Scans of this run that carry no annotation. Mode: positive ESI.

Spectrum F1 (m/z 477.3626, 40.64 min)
472.2460 <12>; 468.8399 <10>; 460.2698 <100>; 459.4077 <73>; 458.7957 <14>; 447.0287 <14>; 436.4392 <9>; 433.2868 <9>; 419.4007 <17>; 417.2735 <18>; 391.9499 <13>; 351.2089 <9>; 309.3100 <8>; 298.6968 <8>

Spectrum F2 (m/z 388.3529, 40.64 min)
388.3522 <100>; 122.0948 <58>; 105.0686 <31>

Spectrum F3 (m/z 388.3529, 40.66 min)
371.2405 <41>; 370.2921 <9>; 122.0606 <100>; 105.0535 <48>

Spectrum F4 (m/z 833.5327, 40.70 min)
816.4932 <25>; 815.7687 <64>; 777.2596 <20>; 774.5328 <25>; 748.5869 <22>; 747.9276 <16>; 746.6091 <100>; 745.5647 <20>; 650.6178 <20>; 596.3124 <23>; 503.1575 <16>; 356.1943 <18>; 355.0826 <45>; 184.0704 <20>

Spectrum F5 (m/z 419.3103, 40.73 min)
401.2984 <3>; 293.0816 <28>; 289.0264 <5>; 275.0635 <100>; 261.1471 <4>; 148.9235 <14>; 127.0616 <42>; 85.0947 <6>; 71.0773 <3>

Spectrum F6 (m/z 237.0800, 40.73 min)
237.0801 <7>; 195.0334 <100>; 152.9871 <3>; 134.9768 <10>; 116.9666 <79>

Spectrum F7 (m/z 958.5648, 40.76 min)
940.5920 <78>; 927.2756 <24>; 923.0667 <34>; 916.5292 <17>; 914.5035 <16>; 913.6067 <52>; 888.0535 <21>; 873.4363 <100>; 866.5494 <20>; 856.5740 <20>; 838.4792 <31>; 704.4445 <17>; 656.9808 <18>; 256.2967 <16>

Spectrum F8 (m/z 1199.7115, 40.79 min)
1183.3782 <4>; 1182.6984 <9>; 1181.6868 <100>; 1143.3837 <3>; 1130.7405 <3>; 1035.4070 <5>; 963.9231 <3>; 924.6394 <3>; 887.5447 <5>; 886.7855 <32>; 885.6143 <20>; 670.1182 <3>; 608.5952 <3>; 337.0829 <4>

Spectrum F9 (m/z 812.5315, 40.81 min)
795.3721 <15>; 794.5369 <28>; 756.3940 <70>; 755.5052 <13>; 753.5631 <13>; 725.5919 <84>; 714.6962 <56>; 694.8557 <10>; 627.6509 <100>; 605.6807 <89>; 594.4317 <15>; 528.5159 <9>; 207.9265 <62>; 184.1108 <30>

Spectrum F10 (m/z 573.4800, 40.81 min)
573.4792 <91>; 237.2172 <23>; 163.1458 <16>; 149.1301 <20>; 137.1306 <16>; 135.1149 <52>; 123.1152 <41>; 121.0996 <58>; 111.1155 <15>; 109.0998 <62>; 107.0841 <27>; 97.1000 <26>; 95.0844 <100>; 93.0686 <31>

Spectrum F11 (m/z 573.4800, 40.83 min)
556.4894 <56>; 555.5382 <58>; 515.3780 <25>; 513.3743 <24>; 499.4769 <28>; 488.3203 <20>; 319.2782 <100>; 313.2263 <20>; 311.3460 <63>; 293.2264 <19>; 285.2300 <28>; 263.2408 <50>; 237.1957 <63>; 177.0883 <18>

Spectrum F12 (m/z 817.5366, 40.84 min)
538.0015 <7>; 505.2244 <39>; 481.2315 <6>; 477.4092 <7>; 459.2493 <9>; 433.2283 <31>; 418.8563 <6>; 407.2506 <44>; 385.2695 <26>; 335.2429 <7>; 313.2685 <44>; 185.0744 <19>; 184.0708 <100>; 120.9645 <29>

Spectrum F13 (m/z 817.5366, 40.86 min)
800.3668 <11>; 799.4604 <41>; 789.8152 <9>; 761.3997 <12>; 758.6938 <18>; 757.6000 <6>; 632.6177 <14>; 507.3129 <17>; 505.3087 <100>; 493.5170 <6>; 479.3473 <15>; 457.2688 <11>; 433.3752 <33>; 407.2972 <7>

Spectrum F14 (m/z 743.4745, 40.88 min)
459.2419 <57>; 433.2263 <55>; 431.2109 <59>; 405.1958 <61>; 361.2664 <9>; 339.2847 <90>; 333.2350 <9>; 313.2695 <86>; 311.2541 <87>; 285.2386 <85>; 195.0000 <15>; 184.0708 <99>; 146.9796 <8>; 120.9645 <100>

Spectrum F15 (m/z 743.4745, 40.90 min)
734.8134 <3>; 725.5861 <30>; 724.5255 <5>; 684.6304 <19>; 683.5402 <29>; 602.6294 <11>; 459.2253 <100>; 433.1809 <81>; 431.1850 <96>; 405.1620 <62>; 313.3343 <4>; 311.2762 <4>; 285.2812 <6>; 184.0320 <9>

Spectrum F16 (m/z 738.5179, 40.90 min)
597.4763 <4>; 576.7964 <3>; 519.3341 <4>; 478.3664 <3>; 467.5096 <3>; 447.1450 <2>; 313.2693 <3>; 260.0949 <2>; 219.1707 <4>; 186.0754 <4>; 185.0745 <11>; 184.0706 <100>; 152.1059 <5>; 146.9798 <5>

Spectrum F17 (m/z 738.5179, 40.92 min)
721.4554 <47>; 720.5376 <100>; 719.5587 <18>; 695.4125 <27>; 680.4541 <45>; 679.1479 <40>; 677.3519 <28>; 653.1962 <46>; 640.7735 <18>; 597.4641 <91>; 566.4556 <22>; 555.3344 <20>; 375.2162 <21>; 184.0242 <40>

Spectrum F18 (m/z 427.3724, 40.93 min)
265.0750 <3>; 248.8666 <2>; 228.9990 <2>; 198.8339 <2>; 165.0885 <4>; 147.0621 <4>; 129.0529 <43>; 123.1151 <4>; 115.0375 <2>; 111.0426 <100>; 101.0584 <67>

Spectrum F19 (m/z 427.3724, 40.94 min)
410.3161 <4>; 409.3679 <7>; 367.2303 <2>; 287.1466 <28>; 269.1488 <100>; 141.0549 <3>; 128.9866 <11>; 111.0425 <3>

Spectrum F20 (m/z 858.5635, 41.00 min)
841.5667 <33>; 840.5923 <100>; 837.0391 <31>; 826.7926 <18>; 813.9523 <17>; 800.3635 <32>; 799.5441 <90>; 772.7305 <17>; 771.5446 <67>; 673.5973 <73>; 658.4944 <21>; 597.5011 <21>; 544.9738 <17>; 184.0598 <99>

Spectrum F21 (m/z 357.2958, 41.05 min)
326.8497 <21>; 317.8575 <4>; 316.8539 <100>; 298.8432 <5>; 288.0036 <6>; 287.0028 <54>; 286.0065 <9>; 285.0070 <11>; 268.9923 <8>; 267.9645 <29>; 266.9962 <5>; 237.9177 <4>; 227.9223 <19>; 115.0376 <44>

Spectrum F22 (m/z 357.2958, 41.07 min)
340.4225 <4>; 339.1502 <16>; 321.7245 <3>; 311.3561 <3>; 297.0187 <2>; 269.0547 <8>; 265.2566 <2>; 245.0578 <100>; 227.0609 <27>; 133.0212 <18>; 114.9475 <31>; 113.1365 <9>

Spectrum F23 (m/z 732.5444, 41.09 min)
724.7910 <2>; 715.5693 <8>; 714.6787 <12>; 714.0739 <7>; 696.3971 <3>; 674.5172 <3>; 673.4768 <22>; 672.6573 <2>; 591.5844 <32>; 549.5785 <3>; 547.5479 <26>; 478.6876 <4>; 441.3058 <2>; 184.0236 <100>

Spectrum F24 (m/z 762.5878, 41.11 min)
745.5287 <10>; 744.6274 <64>; 719.3363 <4>; 706.3984 <4>; 621.6387 <13>; 577.5656 <100>; 524.4919 <3>; 523.5003 <3>; 522.3254 <4>; 480.3996 <4>; 399.2826 <4>; 186.0025 <3>; 185.0640 <7>; 183.9811 <75>

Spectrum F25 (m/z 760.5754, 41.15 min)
743.5007 <3>; 742.5903 <24>; 619.6154 <3>; 575.5265 <5>; 522.3458 <16>; 504.3096 <3>; 496.4591 <6>; 431.0585 <2>; 184.0094 <100>

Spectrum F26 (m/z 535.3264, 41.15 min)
479.2641 <23>; 423.2028 <100>; 367.1411 <12>

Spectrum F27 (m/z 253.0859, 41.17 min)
239.9162 <14>; 229.9206 <49>; 211.0285 <10>; 196.1668 <6>; 195.0334 <32>; 193.0004 <16>; 168.9817 <100>; 150.9540 <15>; 132.9612 <25>; 126.9354 <13>; 116.9666 <52>; 109.0998 <9>; 108.9252 <68>; 95.0841 <8>

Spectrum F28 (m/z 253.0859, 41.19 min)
236.2296 <7>; 235.2248 <68>; 217.1314 <16>; 211.0403 <64>; 207.1730 <9>; 197.1489 <7>; 194.9403 <100>; 192.9270 <31>; 177.0290 <5>; 175.1361 <7>; 168.9783 <5>; 150.8562 <5>; 137.0488 <4>; 59.0415 <25>

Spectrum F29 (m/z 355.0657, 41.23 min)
339.0892 <4>; 338.3941 <8>; 337.3360 <20>; 285.0503 <4>; 269.9288 <5>; 269.0613 <3>; 268.0684 <3>; 266.9449 <100>; 255.1992 <7>; 199.1026 <3>; 176.0971 <5>; 175.1628 <14>; 113.0705 <3>; 103.0761 <13>

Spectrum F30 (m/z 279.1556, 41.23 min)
261.2173 <22>; 261.1773 <10>; 243.2055 <10>; 223.0492 <18>; 149.0213 <100>; 123.1148 <18>; 109.0992 <14>; 95.0845 <23>

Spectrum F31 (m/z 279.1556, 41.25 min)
262.3060 <5>; 261.1845 <31>; 243.1961 <4>; 237.9795 <2>; 237.1042 <3>; 235.2271 <7>; 209.1817 <3>; 205.0237 <100>; 189.1237 <4>; 181.0598 <5>; 179.2130 <4>; 167.0230 <21>; 149.0570 <17>; 133.1147 <3>

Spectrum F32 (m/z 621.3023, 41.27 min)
621.3016 <100>; 565.2409 <5>; 509.1780 <29>; 453.1168 <13>; 433.1483 <26>; 377.0864 <4>; 335.1726 <12>; 279.1108 <16>; 271.2019 <20>; 243.1711 <4>; 223.0487 <13>; 215.1401 <10>; 159.0783 <3>; 147.1149 <3>

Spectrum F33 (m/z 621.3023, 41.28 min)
565.2975 <100>; 509.2043 <40>; 453.1590 <4>; 433.1743 <13>; 377.0843 <3>; 335.1432 <19>; 279.0870 <5>; 271.2340 <14>; 241.1826 <7>; 215.0839 <4>

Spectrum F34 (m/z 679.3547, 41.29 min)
568.6332 <4>; 537.2615 <4>; 521.5226 <4>; 419.6835 <4>; 372.7573 <4>; 237.0666 <5>; 219.9875 <4>; 219.1462 <5>; 209.9691 <4>; 186.0746 <11>; 185.0740 <27>; 184.0707 <100>; 133.0838 <8>; 97.9018 <5>

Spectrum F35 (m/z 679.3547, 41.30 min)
670.1674 <11>; 662.4949 <100>; 661.6005 <32>; 660.6961 <21>; 644.3594 <8>; 633.3261 <11>; 623.5474 <11>; 621.5121 <18>; 619.4839 <14>; 561.4142 <12>; 530.3831 <9>; 186.0092 <11>; 185.0502 <17>; 183.9649 <44>

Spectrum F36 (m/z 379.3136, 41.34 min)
370.8192 <17>; 370.1895 <8>; 362.2766 <30>; 361.3700 <100>; 351.2181 <8>; 343.4053 <6>; 336.2067 <7>; 319.1616 <17>; 315.8367 <5>; 291.1965 <5>; 243.0914 <5>; 239.1393 <7>; 207.1537 <5>; 165.0871 <5>

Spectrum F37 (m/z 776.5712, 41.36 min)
759.3264 <7>; 758.6003 <86>; 733.5402 <7>; 731.6300 <3>; 716.4739 <3>; 702.8689 <3>; 689.3706 <4>; 662.1143 <3>; 633.7151 <4>; 630.3839 <4>; 615.3903 <3>; 591.6420 <12>; 483.4342 <3>; 183.9995 <100>

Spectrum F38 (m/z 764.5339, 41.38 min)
747.6119 <38>; 746.6550 <83>; 721.4989 <14>; 707.3842 <9>; 706.4181 <11>; 705.3823 <30>; 679.1576 <16>; 623.6155 <100>; 579.6345 <42>; 463.2581 <8>; 435.3169 <23>; 341.2652 <8>; 185.0121 <9>; 184.0253 <40>

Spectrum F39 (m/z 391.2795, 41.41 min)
374.1917 <3>; 373.2026 <6>; 279.1082 <100>; 260.9886 <23>; 251.0508 <2>; 166.9117 <15>; 148.9177 <84>; 71.0703 <6>

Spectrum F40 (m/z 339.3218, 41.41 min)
267.2648 <45>; 265.2495 <6>; 249.2545 <11>; 165.1616 <5>; 151.1460 <10>; 137.1306 <24>; 135.1151 <7>; 125.1308 <7>; 123.1153 <47>; 121.0997 <6>; 111.1155 <32>; 109.0998 <72>; 97.1000 <59>; 95.0844 <100>

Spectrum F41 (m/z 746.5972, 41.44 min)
729.6060 <5>; 728.4719 <18>; 703.5212 <4>; 702.5992 <2>; 687.7330 <4>; 605.5414 <27>; 547.3629 <6>; 463.1779 <2>; 383.2855 <7>; 364.1994 <27>; 185.0506 <2>; 183.9669 <100>

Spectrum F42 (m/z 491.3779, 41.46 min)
483.0019 <33>; 474.2126 <18>; 473.4586 <100>; 456.4726 <6>; 455.3232 <19>; 449.2799 <8>; 447.1262 <8>; 434.2820 <6>; 433.4482 <11>; 431.3431 <17>; 419.3742 <6>; 370.8109 <8>; 362.9092 <7>; 137.0050 <6>

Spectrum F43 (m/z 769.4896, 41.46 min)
545.1912 <5>; 459.2423 <14>; 431.2110 <19>; 361.2662 <6>; 339.2846 <98>; 333.2356 <6>; 311.2540 <100>; 195.0000 <12>; 185.0738 <6>; 184.0707 <45>; 135.1149 <6>; 121.0996 <7>; 120.9645 <67>; 95.0846 <6>

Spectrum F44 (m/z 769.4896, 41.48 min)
751.5134 <11>; 713.3896 <4>; 710.6582 <9>; 459.2141 <100>; 431.2024 <93>; 361.3804 <4>; 339.3163 <3>; 311.2654 <4>; 184.1158 <2>

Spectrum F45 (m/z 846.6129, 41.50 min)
829.4504 <11>; 828.6426 <24>; 803.6775 <4>; 787.5497 <28>; 773.3959 <4>; 759.6675 <7>; 726.7062 <6>; 705.5161 <5>; 684.6785 <7>; 661.6768 <100>; 639.5326 <5>; 510.3408 <5>; 464.2629 <5>; 236.1543 <6>

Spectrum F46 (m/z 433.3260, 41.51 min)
322.9112 <5>; 320.9149 <6>; 212.9437 <4>; 210.9470 <29>; 208.9503 <27>; 149.0214 <6>; 98.9830 <100>

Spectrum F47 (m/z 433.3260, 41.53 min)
415.3005 <5>; 322.8655 <90>; 321.9015 <3>; 320.8861 <100>; 318.8827 <13>; 307.2037 <9>; 293.1834 <14>; 289.1383 <11>; 275.0880 <10>; 210.8899 <8>; 208.9497 <7>; 141.1176 <6>; 127.0866 <8>; 99.0577 <3>

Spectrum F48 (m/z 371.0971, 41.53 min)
355.0652 <19>; 329.0023 <4>; 310.9926 <5>; 299.0578 <2>; 285.0059 <41>; 268.9463 <7>; 266.9952 <6>; 195.0333 <100>; 192.8945 <3>; 159.0127 <2>; 129.0528 <3>; 118.9822 <3>; 116.9665 <25>; 111.0427 <3>

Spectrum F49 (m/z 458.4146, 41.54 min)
458.4138 <94>; 440.4036 <5>; 325.3056 <100>; 174.1463 <34>; 156.1360 <7>

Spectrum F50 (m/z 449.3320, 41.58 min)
440.5284 <11>; 432.2155 <21>; 431.4286 <100>; 430.6652 <20>; 407.2838 <7>; 405.2332 <31>; 404.2345 <10>; 393.1337 <43>; 391.6907 <8>; 390.9990 <13>; 389.3226 <27>; 361.3718 <8>; 290.7563 <8>; 183.0277 <8>

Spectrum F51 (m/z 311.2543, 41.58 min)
311.2543 <100>; 219.2074 <9>; 163.1460 <9>; 149.1304 <20>; 137.1307 <10>; 135.1149 <45>; 123.1152 <18>; 121.0996 <52>; 111.1154 <14>; 109.0998 <27>; 107.0842 <21>; 97.1000 <32>; 95.0844 <46>; 93.0688 <16>

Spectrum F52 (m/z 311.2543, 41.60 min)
294.2342 <20>; 293.2050 <100>; 275.2173 <16>; 265.1702 <11>; 237.1889 <82>; 219.1877 <65>; 163.1385 <11>; 153.1444 <12>; 149.1621 <28>; 137.0059 <27>; 135.1452 <15>; 123.0731 <17>; 121.0947 <21>; 111.1367 <11>

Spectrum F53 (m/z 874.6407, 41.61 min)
787.4261 <9>; 761.9102 <7>; 689.6309 <15>; 603.9642 <7>; 503.1505 <9>; 499.8199 <7>; 485.8210 <7>; 435.1804 <11>; 241.8866 <7>; 208.7827 <7>; 185.0748 <12>; 184.0706 <100>; 123.1372 <7>; 106.8920 <7>

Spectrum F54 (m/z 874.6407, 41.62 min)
874.6454 <52>; 856.5764 <18>; 816.3394 <6>; 815.5696 <5>; 814.5366 <4>; 801.5338 <4>; 789.4816 <8>; 787.5415 <15>; 785.4905 <5>; 754.5297 <4>; 694.5516 <4>; 689.6969 <100>; 590.3657 <6>; 576.4522 <4>

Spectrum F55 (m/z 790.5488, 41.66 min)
773.5664 <5>; 772.7990 <13>; 747.5616 <11>; 731.6715 <17>; 699.4783 <4>; 605.5808 <41>; 591.4233 <4>; 481.3152 <8>; 463.1811 <100>; 453.1704 <5>; 435.1534 <76>; 430.7894 <3>; 430.1458 <4>; 184.0277 <6>

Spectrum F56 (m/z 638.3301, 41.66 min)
582.2375 <100>; 581.2325 <12>; 526.1759 <41>; 525.1700 <12>; 394.0842 <9>; 393.0812 <15>; 338.0225 <3>; 337.0195 <7>; 311.2874 <4>; 283.2582 <4>; 184.0698 <3>; 133.0838 <2>

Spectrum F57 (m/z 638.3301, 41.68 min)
629.8785 <5>; 621.4531 <17>; 620.5916 <6>; 582.2791 <100>; 581.3171 <23>; 567.3871 <3>; 550.4609 <3>; 525.8889 <5>; 416.4219 <2>; 382.3683 <2>

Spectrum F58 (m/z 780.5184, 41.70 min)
721.4678 <17>; 720.3913 <3>; 597.4764 <36>; 575.4965 <6>; 562.2459 <3>; 186.0764 <4>; 185.0738 <4>; 184.0708 <100>; 146.9798 <16>; 124.9983 <3>

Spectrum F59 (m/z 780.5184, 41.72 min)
780.5093 <38>; 763.5964 <5>; 762.5164 <10>; 736.6241 <4>; 722.4852 <11>; 721.4929 <100>; 720.5465 <21>; 692.7283 <5>; 685.2856 <3>; 684.2706 <5>; 639.6611 <4>; 597.5891 <4>; 562.3073 <5>; 184.0841 <6>

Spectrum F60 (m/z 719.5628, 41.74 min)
702.5090 <5>; 701.5731 <100>; 659.4631 <4>; 634.1488 <3>; 578.6903 <4>; 463.4231 <7>; 381.2767 <2>; 185.0273 <3>; 183.9781 <99>

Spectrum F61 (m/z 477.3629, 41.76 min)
468.9101 <19>; 460.3523 <100>; 459.4691 <100>; 458.8524 <12>; 449.2020 <19>; 441.1177 <16>; 417.2457 <54>; 413.9099 <16>; 402.4509 <10>; 392.1521 <11>; 379.3172 <13>; 351.0913 <12>; 337.1036 <14>; 332.8897 <21>

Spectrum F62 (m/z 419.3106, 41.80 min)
401.3586 <7>; 293.1843 <23>; 289.1137 <3>; 275.0655 <100>; 261.1779 <2>; 148.9434 <20>; 127.0386 <40>

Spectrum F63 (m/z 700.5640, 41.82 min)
691.7116 <4>; 683.6266 <10>; 682.6245 <100>; 664.5433 <5>; 642.3739 <6>; 641.4166 <13>; 640.4144 <7>; 615.3789 <5>; 602.3978 <5>; 538.6403 <7>; 520.6364 <21>; 370.8416 <4>; 364.4065 <9>; 184.0045 <26>

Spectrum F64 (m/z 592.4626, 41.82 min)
592.4610 <47>; 184.0707 <21>; 124.9982 <4>; 104.1057 <100>

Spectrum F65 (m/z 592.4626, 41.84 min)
583.8477 <38>; 576.1151 <9>; 575.3582 <58>; 574.3669 <100>; 548.0652 <11>; 534.6792 <20>; 533.5618 <26>; 532.4901 <20>; 516.5247 <11>; 505.2721 <12>; 451.8499 <15>; 398.7135 <9>; 240.1550 <9>; 184.0761 <10>

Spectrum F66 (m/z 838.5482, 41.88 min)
821.4619 <18>; 820.3934 <13>; 782.5809 <23>; 780.6642 <12>; 779.5100 <56>; 758.6129 <100>; 756.7218 <18>; 740.6975 <19>; 655.5776 <38>; 653.6036 <26>; 631.7726 <31>; 620.2495 <62>; 588.3724 <27>; 402.1628 <18>

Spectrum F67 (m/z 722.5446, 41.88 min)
722.5434 <100>; 186.0749 <1>; 185.0742 <2>; 184.0707 <13>

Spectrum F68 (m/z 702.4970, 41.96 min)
685.4491 <8>; 684.3366 <13>; 643.4677 <5>; 642.3858 <2>; 524.3270 <14>; 503.3723 <8>; 496.2890 <7>; 484.1920 <26>; 364.2123 <9>; 339.3190 <3>; 306.0680 <6>; 220.1250 <6>; 219.1614 <8>; 183.9715 <100>

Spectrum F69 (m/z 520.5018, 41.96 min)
520.5016 <2>; 282.2751 <20>; 264.2648 <100>; 256.2604 <2>; 252.2651 <13>; 171.1355 <19>; 133.0842 <3>

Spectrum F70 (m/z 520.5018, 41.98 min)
504.1831 <6>; 503.3443 <76>; 502.4942 <100>; 492.9771 <3>; 485.3918 <3>; 463.1751 <3>; 461.2849 <2>; 460.2614 <3>; 449.2237 <2>; 282.2361 <13>; 264.2171 <99>; 256.2673 <4>; 171.1324 <8>

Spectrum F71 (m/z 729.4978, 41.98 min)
715.3974 <14>; 714.3998 <18>; 688.3917 <12>; 687.3832 <21>; 512.2642 <35>; 511.2613 <100>; 339.2840 <43>; 334.1714 <10>; 311.2544 <14>; 206.1637 <10>; 189.1234 <17>; 184.0705 <78>; 155.0083 <32>; 146.9793 <18>

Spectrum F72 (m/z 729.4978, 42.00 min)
729.4969 <69>; 715.9307 <9>; 711.4857 <100>; 687.5446 <29>; 673.3547 <24>; 670.5054 <30>; 669.5137 <22>; 668.8770 <9>; 655.4794 <12>; 546.5659 <9>; 529.3101 <10>; 511.3629 <71>; 339.3568 <43>; 311.3142 <36>

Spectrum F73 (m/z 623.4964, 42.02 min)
623.4941 <56>; 511.1834 <17>; 435.1537 <20>; 434.1505 <20>; 339.2860 <20>; 185.0741 <16>; 184.0706 <100>; 133.0996 <16>; 121.0995 <23>; 119.0840 <26>; 109.0997 <25>; 95.0844 <36>; 93.0689 <18>; 91.0531 <21>

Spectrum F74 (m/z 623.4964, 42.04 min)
605.4036 <8>; 587.5123 <5>; 567.8258 <5>; 567.2225 <45>; 566.2187 <19>; 563.5897 <6>; 511.2645 <13>; 510.3400 <10>; 423.3891 <5>; 339.3191 <100>; 337.3616 <83>; 336.2649 <6>; 269.2581 <6>; 184.0942 <8>

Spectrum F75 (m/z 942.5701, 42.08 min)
924.6409 <69>; 910.9810 <32>; 906.4232 <82>; 883.5432 <45>; 882.3925 <25>; 862.6523 <24>; 857.3719 <100>; 805.6388 <25>; 799.8552 <23>; 791.6868 <51>; 780.6631 <40>; 765.6528 <34>; 691.8646 <25>; 573.4094 <37>

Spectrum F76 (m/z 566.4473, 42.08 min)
566.4465 <33>; 184.0707 <22>; 124.9982 <5>; 104.1057 <100>

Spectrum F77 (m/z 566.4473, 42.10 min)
566.4423 <100>; 549.5123 <26>; 548.3992 <70>; 531.4752 <8>; 510.3359 <32>; 508.5526 <17>; 507.4120 <22>; 506.2921 <18>; 489.4500 <9>; 474.2883 <10>; 468.5610 <10>; 462.1754 <9>; 428.5151 <8>; 336.2574 <7>

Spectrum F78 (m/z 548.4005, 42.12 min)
548.3989 <25>; 530.3897 <24>; 474.3640 <15>; 394.3990 <50>; 376.3889 <100>; 155.0084 <6>

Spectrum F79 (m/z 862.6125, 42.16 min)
845.6145 <16>; 844.6012 <100>; 826.6547 <9>; 825.3035 <9>; 819.1460 <11>; 804.5767 <14>; 803.9260 <24>; 776.5504 <18>; 775.5382 <94>; 688.2848 <10>; 679.4675 <10>; 677.6602 <29>; 520.5243 <21>; 505.4123 <9>

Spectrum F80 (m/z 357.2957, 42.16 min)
357.2958 <13>; 326.8487 <21>; 317.8521 <4>; 316.8538 <100>; 287.0034 <16>; 285.0068 <5>; 267.9637 <31>; 265.9384 <7>; 237.9163 <9>; 227.9220 <26>; 142.8454 <3>; 133.0467 <4>; 115.0374 <84>; 109.1004 <4>

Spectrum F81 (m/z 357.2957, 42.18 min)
348.8678 <4>; 340.3374 <5>; 339.2596 <22>; 316.0402 <3>; 299.1601 <3>; 297.1465 <4>; 269.1411 <5>; 257.3086 <4>; 245.1213 <100>; 231.0937 <5>; 227.0988 <13>; 171.1081 <3>; 132.9930 <26>; 115.0843 <34>

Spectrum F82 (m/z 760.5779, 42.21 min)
742.6482 <29>; 619.5293 <100>; 601.5821 <8>; 575.5881 <4>; 522.3845 <4>; 496.3766 <2>; 183.9859 <51>

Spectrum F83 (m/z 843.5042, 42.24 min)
843.4953 <4>; 505.2253 <88>; 487.2127 <4>; 459.2422 <50>; 441.2322 <3>; 425.2611 <3>; 407.2501 <94>; 385.2685 <67>; 361.2664 <11>; 339.2848 <100>; 283.0147 <4>; 195.0000 <11>; 184.0708 <11>; 120.9646 <59>

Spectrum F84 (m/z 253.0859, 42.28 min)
239.9159 <8>; 229.9205 <33>; 196.1660 <10>; 195.0334 <25>; 168.9816 <43>; 150.9534 <13>; 138.9907 <8>; 132.9610 <25>; 126.9353 <11>; 123.1157 <8>; 116.9664 <74>; 109.0997 <17>; 108.9251 <100>; 95.0843 <18>

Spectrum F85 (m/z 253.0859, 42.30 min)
236.0992 <8>; 235.1074 <95>; 217.0489 <14>; 210.9638 <80>; 207.1169 <14>; 197.1028 <6>; 194.9798 <100>; 192.9973 <45>; 174.9128 <7>; 169.0089 <6>; 165.1172 <4>; 147.0618 <5>; 99.0897 <4>; 59.0826 <25>

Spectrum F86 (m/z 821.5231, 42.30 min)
821.5351 <9>; 734.5035 <20>; 723.5260 <7>; 649.4788 <7>; 638.4718 <10>; 483.2434 <9>; 403.2698 <8>; 385.2692 <33>; 339.2845 <100>; 311.2310 <20>; 293.2235 <16>; 184.0705 <63>; 129.0530 <8>; 120.9636 <13>

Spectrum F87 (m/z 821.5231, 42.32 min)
803.5658 <94>; 762.6930 <25>; 761.5802 <29>; 747.4678 <28>; 734.5697 <68>; 723.6545 <63>; 649.7406 <23>; 622.5903 <23>; 483.3405 <35>; 482.2871 <30>; 460.2910 <30>; 385.3905 <49>; 381.3947 <25>; 339.2957 <100>

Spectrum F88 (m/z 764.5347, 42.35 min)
747.6517 <14>; 746.4966 <43>; 729.3940 <7>; 706.5688 <7>; 705.3990 <10>; 703.7880 <5>; 683.1559 <4>; 623.5087 <100>; 579.5735 <26>; 577.5022 <5>; 401.2702 <4>; 339.3955 <7>; 185.0496 <5>; 184.0069 <24>

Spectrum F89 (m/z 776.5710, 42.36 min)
758.6472 <10>; 591.5118 <3>; 183.9815 <100>

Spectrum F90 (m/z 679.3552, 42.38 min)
662.5818 <100>; 661.5234 <58>; 647.9446 <13>; 635.4632 <16>; 633.6666 <14>; 622.4479 <18>; 616.7789 <12>; 615.0286 <9>; 594.7202 <15>; 567.5452 <10>; 543.3268 <10>; 491.4667 <13>; 336.1895 <8>; 184.0356 <19>

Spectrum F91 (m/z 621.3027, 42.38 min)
621.3011 <100>; 565.2417 <3>; 509.1779 <25>; 453.1165 <12>; 433.1481 <28>; 377.0862 <4>; 335.1724 <12>; 279.1106 <17>; 271.2018 <20>; 243.1708 <3>; 223.0485 <11>; 215.1400 <10>; 213.1606 <4>; 159.0782 <4>

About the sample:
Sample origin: Homo sapiens
Instrument: LTQ Orbitrap Velos
Time: 48 h
Extract: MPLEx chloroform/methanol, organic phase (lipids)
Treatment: mock infection
Strain: Calu-3
Method: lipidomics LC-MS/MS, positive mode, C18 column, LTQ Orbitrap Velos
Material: cultured lung cells, lipid extract
Project: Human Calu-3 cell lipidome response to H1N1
